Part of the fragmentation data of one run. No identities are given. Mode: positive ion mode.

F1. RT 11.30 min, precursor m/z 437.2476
149.025(84)|150.023(69)|214.259(73)|216.051(58)|219.135(61)|236.998(63)|281.733(56)|283.908(90)|299.135(69)|323.319(92)|340.895(69)|345.880(71)|367.186(69)|371.161(52)|371.212(100)|387.714(63)|391.189(66)|391.283(74)|435.192(61)|435.233(82)

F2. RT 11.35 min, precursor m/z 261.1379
119.074(19)|131.908(18)|134.964(36)|144.115(26)|157.070(18)|164.201(22)|173.041(21)|175.062(54)|176.065(22)|189.077(23)|189.101(22)|189.959(23)|198.891(27)|220.076(24)|220.918(31)|224.258(22)|245.138(20)|258.099(22)|259.043(19)|259.084(100)|259.113(40)|259.219(25)

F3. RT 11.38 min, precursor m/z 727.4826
102.024(24)|199.090(19)|226.946(21)|346.036(25)|362.934(18)|413.212(18)|467.300(19)|545.172(18)|574.369(23)|615.511(18)|637.764(19)|680.435(19)|682.705(21)|685.437(100)|686.430(67)|694.222(18)|704.947(19)|706.823(22)|707.807(19)|724.751(23)|725.445(27)|725.493(34)

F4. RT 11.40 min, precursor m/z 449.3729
140.074(34)|141.126(33)|149.027(42)|150.031(31)|158.966(32)|226.955(61)|242.932(32)|243.939(50)|261.804(34)|275.160(38)|275.308(34)|349.944(36)|376.417(31)|381.099(31)|381.300(81)|382.299(54)|417.430(41)|436.168(34)|446.291(49)|447.214(73)|447.256(92)|447.289(100)

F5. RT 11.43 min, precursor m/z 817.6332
127.007(8)|181.151(8)|183.100(9)|198.084(9)|210.037(8)|216.920(10)|226.955(19)|269.999(8)|270.981(10)|277.024(9)|331.216(9)|340.290(8)|415.343(10)|430.911(13)|474.936(21)|542.923(12)|599.057(8)|675.819(8)|736.594(8)|810.984(10)|814.589(11)|815.509(100)

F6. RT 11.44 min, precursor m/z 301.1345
133.085(45)|147.063(45)|161.935(48)|173.083(35)|187.047(36)|217.161(39)|221.143(46)|229.068(34)|232.099(45)|232.984(40)|272.023(39)|283.169(83)|299.103(53)|299.141(25)|299.189(100)|299.227(41)

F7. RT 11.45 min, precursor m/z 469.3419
156.039(22)|158.974(28)|161.958(23)|197.967(23)|200.953(29)|226.952(41)|246.977(22)|265.961(100)|285.096(25)|302.100(29)|315.193(27)|336.926(25)|407.728(23)|430.317(21)|437.683(30)|438.753(25)|449.006(22)|453.677(29)|466.309(22)|467.099(31)|467.255(56)|467.366(29)

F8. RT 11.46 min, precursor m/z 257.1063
61.014(62)|96.010(42)|101.040(41)|112.093(71)|129.991(46)|137.930(48)|175.055(52)|186.058(100)|189.077(46)|229.879(42)|239.149(69)|240.121(51)|255.097(64)|255.119(60)|255.151(52)|255.211(44)

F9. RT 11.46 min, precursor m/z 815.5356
165.067(35)|198.104(35)|200.959(37)|217.079(33)|226.951(100)|249.145(43)|270.978(58)|293.935(40)|301.695(41)|313.274(35)|386.173(34)|413.209(40)|426.784(34)|469.937(34)|478.250(43)|542.935(46)|573.359(34)|601.934(34)|702.873(35)|733.450(51)|745.466(34)|813.489(46)

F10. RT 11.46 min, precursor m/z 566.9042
66.919(17)|125.106(16)|135.004(25)|158.965(65)|214.772(18)|226.952(100)|291.987(17)|294.941(53)|316.239(15)|362.928(93)|430.916(60)|462.449(16)|497.440(15)|522.563(17)|523.562(17)|529.327(15)|547.344(18)|563.337(16)|563.455(23)|564.357(20)|564.604(24)|565.353(17)

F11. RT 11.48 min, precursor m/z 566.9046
125.110(14)|126.949(14)|154.164(13)|158.964(27)|160.971(20)|226.952(59)|239.138(15)|258.956(13)|270.984(17)|294.938(48)|311.280(15)|341.837(13)|359.232(13)|362.924(100)|395.261(18)|430.911(39)|449.550(14)|468.191(15)|522.566(15)|529.821(13)|565.326(38)|565.365(21)

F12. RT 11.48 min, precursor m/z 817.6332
140.909(8)|158.961(13)|185.990(8)|197.164(7)|198.084(10)|198.123(8)|216.926(8)|226.950(16)|271.922(8)|292.926(8)|293.308(7)|412.741(12)|514.893(8)|531.343(9)|585.918(10)|678.890(9)|762.533(9)|811.631(8)|815.047(9)|815.512(100)|815.644(11)|815.764(8)

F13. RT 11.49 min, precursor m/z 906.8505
114.128(11)|129.995(12)|158.966(13)|163.079(12)|226.952(100)|227.959(12)|239.957(9)|265.964(19)|294.944(17)|304.233(10)|362.920(28)|430.908(24)|447.919(9)|498.896(11)|634.879(21)|702.862(10)|704.884(11)|770.857(27)|839.690(15)|840.532(11)|903.559(47)|904.575(36)

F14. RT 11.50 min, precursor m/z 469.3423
108.080(6)|137.130(5)|151.030(6)|169.127(5)|171.003(5)|175.019(6)|178.994(8)|226.953(9)|265.963(45)|283.193(5)|284.183(5)|294.939(5)|326.748(6)|351.188(6)|356.296(5)|369.306(5)|403.158(5)|406.378(6)|467.101(100)|467.244(8)|467.269(10)|467.367(10)

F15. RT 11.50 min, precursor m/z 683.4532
122.095(40)|158.976(42)|199.093(36)|219.205(43)|270.984(36)|297.270(43)|311.270(43)|319.158(42)|343.918(40)|391.926(45)|415.262(39)|470.946(36)|495.277(55)|522.469(68)|545.353(40)|547.472(100)|551.120(40)|613.179(44)|663.457(60)|664.406(49)|679.528(56)|680.705(46)

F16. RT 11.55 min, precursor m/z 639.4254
174.084(80)|199.093(65)|210.080(64)|226.960(78)|239.960(62)|244.970(61)|294.935(67)|300.969(68)|337.148(67)|377.193(64)|419.241(62)|439.293(100)|483.336(65)|488.881(64)|490.298(67)|503.461(62)|507.021(70)|566.447(75)|569.313(87)|593.678(71)|621.369(64)|624.155(94)

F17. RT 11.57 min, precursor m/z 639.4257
186.087(54)|199.096(44)|212.002(43)|213.018(48)|259.161(55)|283.262(43)|300.990(46)|309.160(44)|317.121(49)|344.860(45)|348.190(46)|366.909(48)|419.197(47)|530.962(46)|569.317(91)|574.160(50)|589.807(66)|595.872(43)|596.149(49)|636.412(100)|637.182(43)|637.355(46)

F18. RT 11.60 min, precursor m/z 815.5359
165.161(54)|197.077(87)|198.081(58)|198.973(63)|209.035(64)|226.950(99)|242.934(75)|270.979(72)|289.206(66)|294.937(54)|362.930(65)|384.111(71)|403.284(57)|430.918(87)|431.309(54)|448.765(70)|499.964(58)|542.930(63)|543.919(60)|727.916(54)|729.393(70)|811.714(100)

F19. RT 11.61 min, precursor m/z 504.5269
117.005(59)|136.076(73)|153.111(60)|155.062(65)|226.974(63)|243.152(80)|256.258(55)|267.182(60)|291.913(53)|320.877(61)|334.079(60)|367.077(60)|411.477(57)|421.215(68)|437.241(85)|459.280(63)|465.475(72)|485.347(56)|487.901(84)|501.290(63)|501.338(59)|502.312(100)

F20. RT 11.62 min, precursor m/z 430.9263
115.946(6)|127.881(9)|133.090(8)|149.027(14)|158.962(17)|162.046(6)|184.886(6)|221.137(9)|226.951(100)|227.956(12)|229.083(7)|241.170(7)|253.986(7)|332.964(6)|341.124(6)|390.167(6)|415.251(15)|428.249(10)|429.220(7)|429.240(7)|429.251(13)|429.319(20)

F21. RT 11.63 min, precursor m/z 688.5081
59.056(9)|95.085(16)|111.119(9)|155.020(11)|158.963(11)|200.956(8)|224.800(10)|311.264(9)|312.268(8)|320.766(8)|488.861(9)|524.340(8)|547.471(100)|548.471(26)|550.493(8)|556.862(9)|684.425(12)|684.859(10)|685.436(32)|685.560(8)|686.438(38)|686.549(8)

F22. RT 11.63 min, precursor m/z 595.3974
94.030(67)|156.079(67)|158.963(58)|201.108(52)|243.124(41)|255.252(42)|293.250(44)|325.057(46)|325.082(54)|337.283(45)|391.910(41)|392.925(41)|430.924(43)|456.827(45)|525.278(75)|526.295(100)|532.297(46)|547.255(57)|588.585(42)|592.898(48)|593.352(55)|593.411(65)

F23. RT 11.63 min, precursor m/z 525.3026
173.081(43)|184.982(41)|208.822(40)|229.062(45)|256.956(40)|259.110(53)|309.335(42)|326.019(44)|339.314(39)|458.295(43)|461.051(47)|475.027(43)|480.916(43)|482.331(43)|483.280(41)|483.359(54)|522.328(45)|522.553(82)|522.592(55)|523.263(56)|523.563(58)|523.600(100)

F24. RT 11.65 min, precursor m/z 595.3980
93.878(55)|127.041(53)|158.964(91)|181.864(56)|217.117(56)|218.073(52)|226.951(56)|227.955(60)|230.147(74)|243.123(62)|252.893(55)|299.149(63)|305.160(59)|323.258(49)|331.252(53)|335.262(57)|456.316(55)|457.852(49)|511.178(88)|525.288(100)|528.292(53)|539.361(50)

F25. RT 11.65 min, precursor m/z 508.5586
138.124(56)|198.050(52)|199.099(52)|226.948(53)|232.987(75)|243.118(65)|265.960(57)|284.293(57)|285.294(75)|343.973(52)|367.190(64)|425.271(58)|441.296(86)|443.302(55)|459.211(53)|466.212(73)|469.328(58)|470.324(61)|473.782(75)|505.459(95)|505.517(90)|506.452(100)

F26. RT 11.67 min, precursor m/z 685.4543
120.968(4)|215.145(4)|226.951(8)|228.075(4)|246.167(4)|305.163(4)|321.097(4)|362.916(4)|374.978(4)|423.787(5)|515.483(4)|522.336(4)|537.906(4)|547.471(34)|548.475(20)|563.382(4)|566.882(4)|582.349(4)|618.510(4)|681.594(4)|683.431(100)|683.615(5)

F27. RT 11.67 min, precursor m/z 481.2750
122.093(19)|129.993(23)|158.964(15)|226.956(17)|243.229(19)|249.279(18)|277.020(20)|345.236(17)|362.080(19)|363.198(18)|366.836(22)|416.219(18)|433.342(18)|440.208(17)|441.297(100)|442.296(59)|448.343(20)|476.102(18)|477.379(27)|479.224(29)|479.734(21)|479.773(24)

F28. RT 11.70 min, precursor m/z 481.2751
157.150(20)|160.802(15)|163.094(20)|190.038(17)|210.115(19)|218.924(17)|240.997(15)|314.963(17)|329.054(20)|330.283(16)|347.170(19)|372.137(15)|383.168(15)|411.278(16)|411.723(24)|437.283(18)|441.294(100)|442.307(17)|478.805(20)|479.251(18)|479.367(18)|479.770(18)

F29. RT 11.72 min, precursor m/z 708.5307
164.007(12)|226.949(10)|401.942(11)|439.204(30)|495.268(84)|496.270(23)|497.269(12)|547.472(11)|551.334(48)|552.330(26)|553.335(11)|607.390(31)|608.391(14)|609.392(10)|663.456(100)|664.455(47)|665.464(13)|667.437(9)|705.491(9)|706.154(15)|706.498(9)|706.661(9)

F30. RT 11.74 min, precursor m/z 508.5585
133.080(32)|190.087(39)|245.104(34)|247.136(30)|256.267(100)|321.212(32)|325.056(32)|329.209(30)|368.217(29)|382.335(34)|404.235(34)|417.743(32)|439.207(32)|439.261(31)|441.294(90)|444.296(34)|469.321(54)|470.346(32)|505.316(34)|505.513(38)|506.292(34)|506.517(43)

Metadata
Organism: Pseudomonas
MS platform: maXis
Preparation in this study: Bacterial cultures extracted with ethyl acetate or methanol; LC-MS on a maXis qTOF.
Extract: methanol
Data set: Pseudomonas Isolates HumanLung CF
MassIVE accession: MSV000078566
